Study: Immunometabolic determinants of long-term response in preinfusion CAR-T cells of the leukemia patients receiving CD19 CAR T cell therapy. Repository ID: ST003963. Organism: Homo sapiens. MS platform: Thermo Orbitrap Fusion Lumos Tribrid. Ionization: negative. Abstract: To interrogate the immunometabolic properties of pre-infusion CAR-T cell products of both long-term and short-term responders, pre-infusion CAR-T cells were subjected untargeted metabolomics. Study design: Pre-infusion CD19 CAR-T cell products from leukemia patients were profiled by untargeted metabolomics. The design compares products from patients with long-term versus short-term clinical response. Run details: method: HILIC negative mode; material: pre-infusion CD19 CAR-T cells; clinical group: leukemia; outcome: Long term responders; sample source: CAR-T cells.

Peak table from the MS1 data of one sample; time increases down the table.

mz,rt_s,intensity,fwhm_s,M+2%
203.9727,207,4.7e4,161,-
158.0822,207,2.7e4,14,-
154.0509,207,2.6e4,94,-
291.1997,207,3.1e4,133,-
112.9828,208,4.0e4,13,-
180.0418,208,3.2e4,174,-
241.9960,208,3.0e4,30,-
121.0294,209,3.0e5,3,-
228.1603,210,1.5e5,164,-
300.9679,210,5.3e4,39,-
202.0464,210,4.9e4,5,-
186.0773,210,4.0e4,167,-
194.9890,210,2.8e4,151,-
125.0607,210,2.7e4,194,-
129.0557,210,3.0e5,35,-
243.1793,210,4.8e4,160,-
201.9069,210,2.8e4,11,-
94.9806,211,2.6e5,4,-
250.1447,211,2.2e5,207,-
243.1599,211,5.7e4,80,-
336.8985,211,5.4e4,41,-
113.9941,211,5.4e4,5,-
178.2924,211,4.0e4,9,-
85.0064,211,3.7e4,17,-
249.0208,211,2.8e4,41,-
295.0851,212,3.6e4,85,-
202.0579,212,1.6e5,9,-
201.6862,212,1.0e5,3,-
202.1088,212,5.0e4,8,-
277.1840,212,3.7e4,64,-
227.1649,212,3.7e4,78,-
121.0295,213,3.0e5,10,-
89.8136,213,3.8e4,55,-
222.1576,213,3.1e4,84,-
316.8902,213,3.0e4,45,-
198.9547,213,1.0e5,48,-
276.9315,213,6.0e4,37,-
202.0407,213,4.8e4,12,-
220.1468,213,4.4e4,65,-
333.0027,213,3.6e4,57,-
157.0256,213,3.0e4,48,-
214.1445,214,5.2e4,143,-
257.9387,214,4.7e4,41,-
357.9380,214,2.9e4,49,-
116.9343,214,2.0e5,6,-
157.0506,214,9.9e4,222,-
196.0253,214,6.0e4,153,-
235.1211,214,5.3e4,79,-
202.8096,214,4.4e4,11,-
135.9479,214,3.2e4,25,-
202.0462,215,6.7e4,16,-
202.1120,215,3.4e4,6,-
213.0148,215,2.6e4,30,-
138.9875,215,1.1e5,49,-
202.0993,215,1.1e5,7,-
202.0545,215,1.0e5,9,-
112.9991,216,2.9e5,5,-
281.9835,216,3.5e4,55,-
135.9505,216,3.2e4,9,-
339.9273,217,5.5e4,42,-
246.0462,217,3.1e4,40,-
258.9208,218,4.5e4,42,-
175.9811,218,3.4e4,106,-
105.0172,218,3.3e4,36,-
163.0250,218,2.6e4,11,-
92.0586,219,1.5e5,58,-
215.1289,220,3.9e4,97,-
88.0149,220,3.5e4,15,-
213.1131,220,3.1e4,46,-
116.0434,220,2.6e4,82,-
180.0299,221,2.8e4,156,-
265.0747,222,1.6e5,180,-
163.0400,222,3.0e4,81,-
135.9502,222,3.1e4,10,-
158.9460,222,2.6e4,5,-
94.9806,223,2.9e5,13,-
242.1761,223,2.9e5,175,-
165.0467,223,7.9e4,56,-
113.9942,223,4.0e4,16,-
171.0775,223,6.3e4,172,-
310.1407,223,4.3e4,79,-
143.0714,224,1.6e5,255,-
352.2130,224,3.6e4,69,-
163.0593,224,3.0e4,31,-
299.1497,224,2.8e4,101,-
138.9408,224,3.7e4,26,-
271.1186,224,3.3e4,100,-
133.0506,225,5.6e4,98,-
112.9991,227,2.8e5,12,-
94.9806,227,2.8e5,3,-
88.0149,227,3.6e4,5,-
229.9693,227,3.3e4,48,-
202.0931,227,2.5e5,53,-
202.1151,227,3.4e4,19,-
351.1115,227,3.3e4,78,-
283.1913,227,2.6e4,91,-
201.6863,228,8.1e4,13,-
268.1302,228,3.5e4,63,-
137.9911,228,3.1e4,60,-
197.9580,228,2.9e4,48,-
232.9752,228,8.5e4,74,-
241.1806,228,2.9e4,79,-
121.0295,229,3.0e5,11,-
242.1033,229,6.8e4,88,-
117.9287,229,2.0e5,13,-
202.0612,229,1.7e5,9,-
115.0400,230,2.9e5,4,-
202.0415,230,2.9e4,6,-
202.0481,230,9.4e4,3,-
94.9806,231,3.0e5,48,-
97.0658,231,6.1e4,79,-
129.0558,231,3.0e5,146,-
164.0353,231,2.6e4,5,-
234.1583,233,2.7e4,64,-
88.0148,233,2.6e4,4,-
202.0486,234,6.7e4,4,-
199.0982,234,5.6e4,223,-
285.2070,234,2.9e4,92,-
136.9422,234,2.7e4,20,-
317.1604,235,3.0e4,88,-
115.0400,235,2.9e5,5,-
202.1094,237,3.9e4,18,-
241.1443,237,3.6e4,98,-
226.9780,238,2.9e4,22,-
165.0556,238,2.7e4,139,-
475.9654,238,2.7e4,74,-
116.9344,239,8.3e4,14,-
85.0066,239,3.2e4,4,-
202.4724,240,6.1e4,16,-
88.0149,240,3.7e4,8,-
115.0400,240,2.8e5,3,-
229.1077,240,2.9e4,99,-
202.0611,241,2.0e5,3,-
118.9182,241,8.1e4,40,-
224.0928,242,4.1e4,88,-
202.0367,242,4.0e4,5,-
761.5824,243,5.2e4,10,-
267.9341,243,4.3e4,34,-
299.2590,243,3.2e4,79,-
233.1546,244,1.3e5,329,-
113.9942,244,3.8e4,14,-
432.9536,245,7.2e4,53,-
187.0611,245,4.2e4,86,-
271.2277,245,4.0e4,84,-
281.2486,245,3.1e4,94,-
202.0456,245,5.0e4,14,-
292.9917,245,2.9e4,41,-
474.9642,246,7.3e4,143,-
172.9914,246,6.3e4,29,-
213.1132,246,3.2e4,53,-
112.9892,247,8.3e4,4,-
115.0400,248,3.0e5,7,-
243.1236,248,3.5e4,80,-
202.1151,248,3.3e4,9,-
199.1710,248,3.3e4,55,-
202.0386,248,3.3e4,5,-
291.9885,249,2.8e5,53,-
433.9549,249,2.7e4,43,-
201.6816,249,5.1e4,4,-
121.0299,250,2.6e5,2,-
202.1111,250,3.9e4,3,-
115.0400,250,2.9e5,3,-
112.9992,251,2.7e5,49,-
202.4752,251,7.6e4,3,-
144.0454,251,4.8e4,43,-
202.0603,252,1.3e5,4,-
115.0400,254,2.7e5,3,-
291.9696,254,3.2e4,30,-
242.9664,255,1.5e5,42,-
202.0449,255,7.4e4,3,-
240.9695,255,2.7e5,43,-
341.9659,255,1.1e5,28,-
201.6854,255,7.9e4,21,-
202.4718,255,4.8e4,5,-
202.8094,255,4.4e4,22,-
237.1088,255,2.8e4,65,-
87.0087,256,3.0e5,5,-
115.0400,257,2.9e5,20,-
202.0360,257,3.9e4,7,-
244.9651,258,1.0e5,43,-
202.0547,258,9.4e4,7,-
748.5292,258,6.5e4,10,-
223.9540,258,4.2e4,34,-
235.9735,258,3.0e4,38,-
121.0295,259,3.1e5,19,-
82.0298,259,6.5e4,170,-
202.1118,259,3.2e4,9,-
116.9344,259,9.3e4,10,-
178.0510,259,5.6e4,32,-
201.3521,259,4.4e4,21,-
746.5140,259,3.6e4,9,-
403.8951,259,3.4e4,31,-
113.9943,260,4.2e4,19,-
231.9782,261,4.6e4,52,-
405.8920,261,3.2e4,35,-
239.9700,261,2.7e4,40,-
722.5143,262,1.1e5,6,-
309.1708,262,5.0e4,77,-
790.5605,262,4.3e4,7,-
202.0424,263,6.5e4,6,-
243.9677,263,3.4e4,46,-
276.9363,263,2.7e4,20,-
236.9711,264,1.4e5,42,-
201.6833,264,7.4e4,4,-
202.0612,264,1.4e5,19,-
202.0453,265,6.5e4,5,-
237.9504,265,3.8e4,40,-
267.0904,265,1.3e5,154,-
201.6856,265,7.5e4,11,-
766.5396,265,5.9e4,6,-
202.0504,265,5.3e4,16,-
142.0202,265,3.8e4,102,-
243.0062,266,4.6e4,67,-
764.5249,266,3.5e4,6,-
89.8136,266,3.0e4,20,-
202.0576,266,1.1e5,11,-
116.9344,267,6.9e4,4,-
293.0028,267,4.0e4,156,-
202.1088,267,3.9e4,26,-
97.0407,267,5.2e4,185,-
243.8992,268,1.3e5,21,-
112.9893,269,6.5e4,9,-
112.9880,269,1.1e5,20,-
742.5402,270,3.8e4,5,-
245.8946,271,5.1e4,20,-
326.1106,271,4.4e4,23,-
202.4713,271,2.8e4,4,-
219.9772,272,4.5e4,31,-
339.9273,272,4.1e4,29,-
116.9345,272,5.0e4,35,-
154.0986,273,7.1e4,67,-
225.9265,274,4.8e4,18,-
202.0457,275,4.8e4,3,-
357.0551,275,3.3e4,12,-
178.2922,275,3.3e4,4,-
187.1341,276,3.3e4,101,-
123.0873,276,3.2e4,63,-
115.0400,277,2.4e5,3,-
248.0399,277,4.1e4,15,-
243.0621,278,2.1e5,16,-
306.0578,278,2.0e5,12,-
279.0388,278,5.0e4,11,-
201.6824,278,4.7e4,6,-
197.0431,280,4.3e4,36,-
87.0087,280,2.7e5,3,-
85.0064,280,2.7e4,7,-
202.4725,281,4.5e4,4,-
202.0455,281,4.0e4,3,-
202.1135,281,3.4e4,5,-
202.0403,281,3.1e4,6,-
425.1236,282,7.0e4,40,-
92.0254,282,1.2e5,173,-
202.0561,283,6.8e4,15,-
497.1673,283,4.2e4,6,-
115.0400,283,2.5e5,9,-
761.5828,283,2.0e5,3,9
248.0800,283,5.6e4,7,-
764.5574,283,5.2e4,3,-
687.5458,283,4.3e4,3,-
87.0087,285,2.8e5,4,-
201.6830,286,4.2e4,6,-
272.8831,287,8.1e4,18,-
278.0004,287,5.0e4,21,-
500.2785,287,2.7e4,10,-
165.0750,288,6.9e4,16,-
121.0295,289,2.6e5,18,-
313.9310,289,9.4e4,23,-
497.1671,289,3.8e4,7,-
87.0088,290,3.0e5,11,-
235.9535,290,2.1e5,24,-
193.0701,290,1.3e5,16,-
248.0800,290,4.4e4,7,-
582.3780,292,6.8e4,3,-
554.3465,294,9.5e4,3,-
480.3096,294,5.9e4,13,-
202.0900,295,2.0e5,8,-
245.0930,296,2.1e5,5,-
202.0609,296,1.1e5,12,-
202.4753,296,4.4e4,11,-
202.0517,297,2.8e4,5,-
121.0296,298,2.3e5,35,-
201.6818,299,2.9e4,9,-
302.0548,299,5.3e4,40,-
112.9992,300,2.9e5,16,-
398.1236,300,5.7e4,19,-
403.8952,300,2.7e4,13,-
336.8985,301,1.1e5,31,-
202.0437,301,3.3e4,8,-
218.0064,301,3.1e4,62,-
338.9640,301,3.0e4,10,-
197.9940,301,2.9e4,10,-
201.8485,302,5.0e4,9,-
146.9660,303,2.7e5,11,-
280.9973,303,4.5e4,11,-
370.8686,303,4.3e4,11,-
258.9575,303,4.3e4,10,-
245.8947,303,4.1e4,9,-
316.9817,303,4.0e4,13,-
197.8526,304,2.4e5,9,-
310.9020,304,1.2e5,12,-
243.8992,304,9.2e4,9,-
234.9214,304,7.9e4,12,-
300.9681,304,6.4e4,22,-
254.9609,304,5.8e4,10,-
257.9605,304,4.7e4,11,-
270.9258,304,3.6e4,12,-
288.8986,304,2.9e4,19,-
195.8554,304,2.0e5,10,-
334.9384,304,7.0e4,11,-
258.9209,304,5.3e4,17,-
293.8909,304,4.2e4,11,-
374.8947,304,3.2e4,10,-
335.9021,304,3.1e4,29,-
294.8883,304,2.7e4,10,-
196.9946,305,2.9e5,16,-
292.8914,305,2.1e5,12,-
154.9474,305,1.8e5,16,-
199.8504,305,1.2e5,9,-
314.9281,305,6.8e4,11,-
276.9315,305,6.0e4,15,-
233.9242,305,9.6e4,12,-
173.9575,305,6.9e4,15,-
201.0259,305,5.7e4,28,-
174.9546,305,4.8e4,16,-
232.9793,305,4.5e4,17,-
178.9838,305,3.1e4,16,-
311.9016,305,2.8e4,12,-
292.9457,306,7.9e4,14,-
214.8797,306,6.7e4,7,-
222.9521,306,2.6e4,10,-
166.1324,306,1.5e5,6,-
91.0302,306,1.3e5,249,-
189.8580,306,8.5e4,4,-
236.9528,306,7.5e4,10,-
156.9908,306,6.1e4,108,-
225.9266,306,5.1e4,9,-
174.8285,307,1.7e5,5,-
187.8611,307,1.6e5,4,-
160.9355,307,1.6e5,18,-
177.9031,307,1.0e5,3,-
216.8802,307,7.6e4,4,-
202.1023,307,6.4e4,8,-
176.8259,307,5.2e4,6,-
195.9061,307,4.9e4,6,-
218.8766,307,4.5e4,5,-
316.8901,307,2.8e4,4,-
312.8836,307,2.7e4,2,-
213.8796,307,2.6e5,3,-
202.0899,307,2.1e5,6,-
315.8332,307,1.8e5,2,-
317.8303,307,1.2e5,2,-
215.8767,307,8.1e4,3,-
169.8340,307,6.9e4,6,-
330.9188,307,6.3e4,4,-
167.8366,307,6.1e4,5,-
238.9127,307,4.9e4,8,-
192.9587,307,4.6e4,4,-
198.9082,307,4.4e4,3,-
121.9440,307,4.4e4,4,-
193.8543,307,3.7e4,4,-
178.2925,307,3.0e4,4,-
219.8453,308,2.5e5,6,-
261.8922,308,2.4e5,5,-
221.8423,308,1.9e5,5,-
253.8267,308,1.4e5,4,-
119.9470,308,1.4e5,4,-
263.8893,308,1.4e5,5,-
256.8219,308,1.4e5,5,-
258.8188,308,1.3e5,4,-
171.8886,308,1.1e5,3,-
189.8615,308,1.0e5,4,-
191.8581,308,8.9e4,4,-
297.8690,308,8.7e4,4,-
299.8660,308,7.9e4,4,-
261.8130,308,7.6e4,5,-
202.0447,308,7.5e4,4,-
232.8535,308,7.3e4,2,-
173.8857,308,7.1e4,2,-
202.4728,308,6.0e4,7,-
234.8506,308,5.1e4,2,-
196.8771,308,4.6e4,3,-
202.1153,308,4.3e4,3,-
202.1056,308,4.0e4,8,-
260.8160,308,4.0e4,5,-
231.0874,308,3.3e4,26,-
234.9306,308,2.6e4,4,-
155.8657,308,2.4e5,4,-
275.0357,308,2.0e5,4,-
198.9547,308,1.8e5,4,-
209.9487,308,1.6e5,3,18
260.0708,308,1.5e5,9,-
174.9642,308,1.3e5,7,-
276.9777,308,9.2e4,3,-
252.9414,308,8.9e4,4,-
277.0327,308,8.1e4,4,-
184.9380,308,8.0e4,13,-
202.0995,308,7.1e4,9,-
161.8424,308,6.6e4,6,-
292.0608,308,6.4e4,6,-
166.0180,308,6.2e4,5,-
